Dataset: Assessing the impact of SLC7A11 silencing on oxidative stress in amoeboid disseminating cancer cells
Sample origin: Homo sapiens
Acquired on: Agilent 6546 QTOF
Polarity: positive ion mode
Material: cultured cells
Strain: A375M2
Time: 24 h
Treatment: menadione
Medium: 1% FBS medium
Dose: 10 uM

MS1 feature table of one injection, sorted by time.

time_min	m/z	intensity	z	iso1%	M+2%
10.82	655.345	5.3e3	-	-	-
10.84	877.489	1.5e4	1	58	-
10.84	608.007	6.9e3	-	-	-
10.84	447.762	6.2e3	-	-	-
10.86	921.842	9.9e3	-	-	-
10.86	992.824	5.3e3	-	-	-
10.86	273.082	5.3e3	-	-	-
10.87	992.441	8.6e3	-	-	-
10.87	930.701	7.7e3	-	-	-
10.87	1002.295	7.7e3	-	-	-
10.87	921.762	7.7e3	-	-	-
10.87	705.209	7.6e3	-	-	-
10.87	992.514	7.3e3	-	-	-
10.87	921.990	7.3e3	-	-	-
10.87	655.234	6.2e3	-	-	-
10.87	922.058	6.0e3	-	-	-
10.87	860.383	5.7e3	-	-	-
10.87	992.593	5.1e3	-	-	-
10.89	921.774	9.9e3	-	-	-
10.89	930.626	8.9e3	-	-	-
10.89	968.319	8.0e3	-	-	-
10.89	920.052	7.5e3	-	-	-
10.89	1001.982	7.4e3	-	-	-
10.89	992.356	7.1e3	-	-	-
10.89	920.111	7.0e3	-	-	-
10.89	315.092	7.0e3	-	-	-
10.89	1022.290	7.0e3	-	-	-
10.89	1075.309	6.5e3	-	-	-
10.89	868.728	6.5e3	-	-	-
10.89	868.584	6.5e3	-	-	-
10.89	806.611	6.4e3	-	-	-
10.89	992.751	6.0e3	-	-	-
10.89	1085.567	6.0e3	-	-	-
10.89	868.856	6.0e3	-	-	-
10.89	1002.367	5.8e3	-	-	-
10.89	930.847	5.4e3	-	-	-
10.91	300.334	2.2e4	-	-	-
10.91	968.479	9.8e3	-	-	-
10.91	1022.168	8.0e3	-	-	-
10.91	930.764	7.2e3	-	-	-
